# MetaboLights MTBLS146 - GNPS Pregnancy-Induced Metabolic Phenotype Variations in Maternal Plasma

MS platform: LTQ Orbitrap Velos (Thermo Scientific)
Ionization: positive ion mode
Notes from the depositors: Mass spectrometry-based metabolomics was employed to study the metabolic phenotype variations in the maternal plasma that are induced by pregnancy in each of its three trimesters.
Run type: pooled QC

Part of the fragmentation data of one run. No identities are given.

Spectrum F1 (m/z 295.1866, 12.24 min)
232.8781: 100.0
183.0342: 34.0
277.2689: 20.7
263.2440: 9.4
233.8563: 5.8
265.1723: 5.0
251.1112: 5.0

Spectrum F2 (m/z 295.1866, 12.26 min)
232.9024: 100.0
183.1164: 31.2
263.2568: 15.2
265.0631: 10.1
250.9906: 8.2
233.9638: 5.2
267.2752: 4.6
218.9451: 4.6

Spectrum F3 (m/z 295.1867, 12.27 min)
232.8943: 100.0
183.0267: 23.1
277.2124: 18.3
263.2693: 11.9
265.1428: 8.3
233.8948: 7.3
251.1906: 6.1
238.1857: 4.5

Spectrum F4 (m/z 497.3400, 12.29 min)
478.6649: 100.0
479.5557: 56.9
185.1205: 4.3

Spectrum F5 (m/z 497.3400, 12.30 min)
478.6509: 100.0
479.5745: 58.4

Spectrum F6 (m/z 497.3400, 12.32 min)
478.6600: 100.0
479.3911: 25.6

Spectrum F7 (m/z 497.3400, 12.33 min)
478.6574: 100.0
184.0920: 32.3
479.3906: 23.9

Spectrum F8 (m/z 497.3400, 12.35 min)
478.6683: 100.0
184.1186: 43.0
479.3861: 23.0

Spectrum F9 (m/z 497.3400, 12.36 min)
478.4356: 100.0
479.3333: 47.1
184.0715: 42.2
185.0360: 4.1

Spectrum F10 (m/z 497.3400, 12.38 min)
479.3709: 100.0
185.0488: 10.0

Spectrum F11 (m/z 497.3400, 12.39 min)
479.3177: 100.0
185.0711: 12.0
479.9973: 5.3

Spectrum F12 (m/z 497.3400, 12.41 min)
478.6539: 100.0
479.4991: 26.6

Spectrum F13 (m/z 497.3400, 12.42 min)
479.3596: 100.0
185.0812: 8.2

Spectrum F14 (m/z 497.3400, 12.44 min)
478.6825: 100.0
479.4345: 39.9

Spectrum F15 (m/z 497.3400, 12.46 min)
478.6790: 100.0
479.4273: 37.7

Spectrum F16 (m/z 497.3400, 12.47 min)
478.6517: 100.0
184.1274: 26.9
479.4026: 24.8

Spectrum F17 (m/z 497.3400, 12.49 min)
478.6517: 100.0
184.1277: 28.4
479.4321: 25.4

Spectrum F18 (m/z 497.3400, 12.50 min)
479.3639: 100.0
185.1058: 7.6

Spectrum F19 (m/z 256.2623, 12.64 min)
88.1143: 100.0
102.0983: 90.7
116.1465: 42.4
130.1380: 21.1
158.1818: 16.4
144.1219: 15.0
186.2015: 14.6
200.1883: 10.7
83.1021: 8.6
214.1768: 7.5

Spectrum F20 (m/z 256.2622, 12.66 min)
88.1141: 100.0
102.1386: 94.4
116.1441: 41.8
130.1674: 21.6
144.1573: 18.9
158.1742: 16.1
186.2222: 15.4
200.1638: 13.6
100.1261: 9.4
214.2339: 8.6

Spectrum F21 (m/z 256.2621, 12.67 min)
102.1335: 100.0
88.1084: 98.4
116.1193: 43.4
130.1266: 22.4
186.1982: 19.2
144.1535: 16.0
158.1408: 15.4
200.1792: 14.4
172.2173: 12.2
100.0937: 9.5

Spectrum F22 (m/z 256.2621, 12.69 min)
88.0906: 100.0
102.0849: 98.6
116.1112: 41.5
172.1713: 15.6
186.1590: 14.8
158.1942: 14.6
144.1016: 14.1
200.1403: 12.9
83.0814: 10.6
97.1213: 9.6

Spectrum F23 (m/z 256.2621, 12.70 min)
102.1290: 100.0
88.0708: 98.8
116.1124: 42.8
130.0922: 19.6
144.1242: 15.0
200.1990: 15.0
158.1810: 14.5
186.1554: 13.5
83.0696: 10.6
97.0985: 10.4

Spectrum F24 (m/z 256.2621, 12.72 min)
88.1167: 100.0
102.1182: 95.8
116.1170: 46.5
172.1754: 19.6
186.1549: 19.6
130.1501: 18.2
200.2221: 16.6
158.1604: 15.7
144.1778: 13.6
97.1293: 10.9

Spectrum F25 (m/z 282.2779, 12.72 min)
265.2829: 100.0
247.2757: 82.5
149.1039: 10.3
163.1821: 8.4
135.1433: 7.4
177.1649: 6.1
191.1489: 5.7
111.1481: 5.0
151.1637: 4.8
184.1714: 4.5

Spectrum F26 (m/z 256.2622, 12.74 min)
88.0988: 100.0
116.1193: 42.9
130.1602: 20.6
186.2095: 18.3
172.2138: 15.0
200.1779: 11.9
100.1175: 11.5
83.1164: 7.4
214.2024: 6.3
109.1360: 4.5

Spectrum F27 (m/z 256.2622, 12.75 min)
88.0763: 100.0
102.0975: 94.9
116.1045: 41.1
186.1863: 19.7
130.1161: 17.6
172.1711: 16.4
158.0884: 16.1
144.1365: 14.0
200.1539: 10.4
83.0890: 10.3

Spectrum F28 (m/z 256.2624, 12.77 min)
88.1072: 100.0
102.1003: 89.8
116.1373: 42.8
130.1409: 20.6
186.1562: 13.6
200.2170: 13.2
144.1358: 12.5
158.1904: 11.1
100.1186: 8.5
214.2120: 7.5

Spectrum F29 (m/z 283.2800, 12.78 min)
266.2801: 100.0
248.2750: 85.4
265.3092: 24.6
247.2833: 20.9
149.1504: 6.3
95.1274: 5.9
163.1369: 5.3
97.1363: 5.1
135.1556: 4.9
178.1966: 4.9

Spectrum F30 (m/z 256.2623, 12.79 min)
88.1159: 100.0
102.1267: 91.1
116.1238: 43.0
130.1372: 21.9
158.1565: 15.9
186.1749: 15.9
172.1792: 14.9
200.2017: 14.1
144.1698: 13.8
97.0862: 9.8

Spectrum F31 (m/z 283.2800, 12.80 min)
266.3116: 100.0
248.2947: 72.4
247.2802: 19.3
150.1576: 6.5
164.1463: 6.2
149.1416: 6.1
97.1065: 5.5
95.1009: 5.2
135.1018: 5.2
111.1411: 4.9

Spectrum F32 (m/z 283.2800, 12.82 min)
266.3276: 100.0
247.3017: 16.4
150.1698: 5.4
149.1968: 5.4
163.1617: 5.0
164.1974: 4.3
178.1698: 4.2

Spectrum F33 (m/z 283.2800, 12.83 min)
248.3000: 100.0
135.1378: 7.5
163.1833: 6.9
95.1207: 6.7
149.1666: 6.4
164.1621: 6.3
150.1405: 5.9
111.1360: 5.9
114.1386: 5.2
125.1422: 5.1

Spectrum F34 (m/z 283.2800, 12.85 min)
149.1817: 100.0
164.1908: 99.3
150.1629: 93.5
135.1722: 93.1
192.2295: 86.7
163.1992: 79.3
177.2271: 78.0
128.1506: 71.3
170.2129: 70.5
199.2201: 70.1

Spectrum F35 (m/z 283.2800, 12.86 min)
266.3200: 100.0
265.3341: 29.7
247.3135: 22.0
135.1678: 6.0
150.1693: 5.6
163.1588: 5.0
177.2042: 4.3
178.2258: 4.3

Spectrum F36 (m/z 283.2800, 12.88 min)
248.2862: 100.0
265.3263: 33.6
247.2889: 27.6
149.1348: 7.2
164.1898: 6.8
135.1631: 6.7
163.1836: 6.3
178.1640: 5.8
128.1481: 5.4
114.0901: 4.8

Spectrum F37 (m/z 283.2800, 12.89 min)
266.2838: 100.0
248.2923: 80.0
265.3238: 28.2
247.2996: 23.5
149.1148: 6.4
135.1355: 6.2
164.1857: 5.8
150.1658: 5.7
177.1817: 4.9
128.1369: 4.1

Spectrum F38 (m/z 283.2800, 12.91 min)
266.3344: 100.0
163.1758: 5.7
164.1986: 5.2
95.1242: 5.0
135.1624: 4.9
178.2175: 4.8
149.1761: 4.5
192.2170: 4.4
156.1819: 4.2

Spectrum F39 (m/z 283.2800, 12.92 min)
149.1635: 100.0
163.1724: 89.4
135.1596: 86.1
164.1920: 79.6
178.2104: 73.7
150.1911: 72.4
177.2057: 70.8
192.2274: 70.4
125.1486: 67.3
114.1307: 61.8

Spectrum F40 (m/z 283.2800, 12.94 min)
247.3010: 100.0
150.1594: 30.2
163.1741: 27.2
149.1327: 26.2
135.1508: 25.3
142.1853: 19.1
136.1446: 18.9
128.1571: 18.8
192.1742: 18.7
114.1278: 18.1

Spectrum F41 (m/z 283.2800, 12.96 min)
163.2080: 100.0
135.1810: 98.6
150.1951: 97.9
149.1648: 93.1
178.2239: 83.3
177.2201: 71.8
136.1816: 68.6
192.1806: 67.4
227.2672: 63.3
142.1848: 59.8

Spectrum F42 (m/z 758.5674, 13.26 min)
496.3604: 100.0
502.3433: 72.9
478.3696: 37.5
497.3439: 30.8
503.3509: 24.9
575.5264: 23.8
520.3353: 20.2
576.5212: 12.1
479.3693: 11.0
521.3075: 10.6

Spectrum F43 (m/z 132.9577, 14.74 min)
89.0325: 100.0
101.0697: 77.0
87.0455: 10.2
119.0759: 4.1

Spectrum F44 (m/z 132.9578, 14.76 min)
88.9837: 100.0
101.0394: 73.2

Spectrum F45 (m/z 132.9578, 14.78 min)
88.9658: 100.0
101.0155: 69.0
105.0555: 10.1
88.0682: 6.3
86.1123: 6.1

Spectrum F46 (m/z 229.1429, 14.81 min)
211.1542: 100.0
147.1043: 50.1
129.1010: 45.5
193.0905: 10.8
197.0440: 8.9
199.0263: 5.7
187.1604: 4.5
201.0963: 4.4

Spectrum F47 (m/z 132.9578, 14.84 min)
88.9818: 100.0
101.0205: 67.1
87.0464: 12.6
105.0637: 7.6
86.1194: 4.7

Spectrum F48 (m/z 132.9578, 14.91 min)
88.9559: 100.0
101.0148: 69.9
87.0427: 10.8
105.1190: 8.2
88.0558: 5.1
86.1222: 4.6

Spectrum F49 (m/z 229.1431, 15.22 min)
211.1286: 100.0
147.0450: 46.3
129.1006: 35.8
193.1176: 13.2
197.0711: 8.3
111.1124: 7.9
141.1793: 6.5
199.0896: 4.7

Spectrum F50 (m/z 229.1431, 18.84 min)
211.1421: 100.0
147.0814: 45.5
129.1032: 39.8
193.1250: 14.3
111.0757: 7.4
83.1161: 5.2
141.1189: 4.7
197.0914: 4.6
